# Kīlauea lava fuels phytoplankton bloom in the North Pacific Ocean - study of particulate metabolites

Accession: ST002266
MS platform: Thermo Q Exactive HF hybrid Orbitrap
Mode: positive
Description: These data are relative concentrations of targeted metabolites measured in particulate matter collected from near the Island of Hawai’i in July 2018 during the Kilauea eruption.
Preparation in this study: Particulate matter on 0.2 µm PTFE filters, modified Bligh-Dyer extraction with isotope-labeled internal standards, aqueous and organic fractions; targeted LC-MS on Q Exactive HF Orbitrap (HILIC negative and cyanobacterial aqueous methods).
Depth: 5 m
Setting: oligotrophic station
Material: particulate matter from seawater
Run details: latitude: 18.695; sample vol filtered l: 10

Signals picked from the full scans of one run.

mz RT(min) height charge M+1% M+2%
222.632 6.92 5.8e4 - - -
214.986 6.92 3.5e4 - - -
188.563 6.92 2.1e5 - - -
155.993 6.92 2.1e5 - - -
183.988 6.92 5.9e4 - - -
197.020 6.92 3.6e4 - - -
171.034 6.93 4.9e5 - - -
373.128 6.94 3.4e4 - - -
163.075 6.95 1.1e5 - - -
612.307 6.95 3.7e4 - - -
111.021 6.95 5.2e5 - - -
261.110 6.95 7.7e4 - - -
395.181 6.95 5.1e4 - - -
605.297 6.95 3.8e4 - - -
172.996 6.95 3.3e4 - - -
124.041 6.96 2.6e5 - - -
105.034 6.96 3.6e4 - - -
156.991 6.96 2.2e5 - - -
188.563 6.97 2.0e5 - - -
659.354 6.97 5.0e4 - - -
167.998 6.97 1.5e5 - - -
169.009 6.97 6.7e4 - - -
227.128 6.97 5.6e4 - - -
101.769 6.97 3.4e4 - - -
396.802 6.98 3.6e4 - - -
338.090 6.99 4.3e4 - - -
186.185 6.99 3.6e4 - - -
138.128 6.99 3.5e4 - - -
151.005 7.00 3.2e4 - - -
111.021 7.00 5.5e5 - - -
124.042 7.00 2.4e5 - - -
513.325 7.01 8.2e4 - - -
180.574 7.01 3.8e4 - - -
197.020 7.01 3.7e4 - - -
514.322 7.02 1.8e5 1 27 -
138.995 7.02 1.2e5 - - -
519.278 7.02 3.6e4 - - -
169.017 7.02 4.8e4 - - -
192.138 7.03 9.1e4 - - -
194.059 7.03 5.8e4 - - -
141.984 7.03 5.8e4 - - -
241.104 7.03 3.7e4 - - -
209.154 7.05 3.4e4 - - -
166.064 7.06 2.8e5 - - -
124.041 7.06 2.5e5 - - -
111.522 7.06 5.2e4 - - -
156.991 7.07 2.3e5 - - -
261.110 7.07 1.2e5 - - -
163.075 7.07 1.1e5 - - -
239.128 7.07 9.5e4 - - -
246.243 7.09 1.2e5 - - -
298.157 7.09 4.7e4 - - -
197.020 7.09 4.2e4 - - -
219.143 7.09 3.6e4 - - -
111.021 7.09 4.5e5 - - -
188.563 7.10 1.9e5 - - -
456.274 7.10 2.0e5 1 31 -
222.634 7.10 5.7e4 - - -
198.017 7.10 3.5e4 - - -
102.092 7.11 7.4e4 - - -
141.983 7.12 4.7e4 - - -
558.349 7.13 1.7e5 1 24 -
102.092 7.13 8.2e4 - - -
200.991 7.13 5.9e4 - - -
143.004 7.13 3.3e4 - - -
229.143 7.14 6.9e4 - - -
176.554 7.14 3.4e4 - - -
167.548 7.14 8.4e4 - - -
214.986 7.14 4.6e4 - - -
156.991 7.15 2.1e5 - - -
148.106 7.15 1.2e5 - - -
223.138 7.15 8.5e4 - - -
111.023 7.15 3.4e4 - - -
111.522 7.16 6.5e4 - - -
188.563 7.16 1.9e5 - - -
141.983 7.17 4.7e4 - - -
315.158 7.18 4.2e4 - - -
197.020 7.19 4.0e4 - - -
99.014 7.19 3.6e4 - - -
200.586 7.19 3.3e4 - - -
124.041 7.19 2.6e5 - - -
312.217 7.19 8.1e4 - - -
156.991 7.20 2.1e5 - - -
180.574 7.20 3.8e4 - - -
127.075 7.20 5.5e4 - - -
141.984 7.20 4.9e4 - - -
124.041 7.21 2.6e5 - - -
188.563 7.21 1.8e5 - - -
102.092 7.21 7.4e4 - - -
218.157 7.21 6.5e4 - - -
183.988 7.21 5.5e4 - - -
111.021 7.21 5.1e5 - - -
94.546 7.21 4.0e5 - - -
102.042 7.21 6.0e4 - - -
453.344 7.21 3.4e4 - - -
156.991 7.22 2.2e5 - - -
602.375 7.22 1.1e5 1 40 -
181.048 7.23 1.2e5 - - -
135.117 7.23 3.4e4 - - -
212.164 7.24 5.6e5 1 11 -
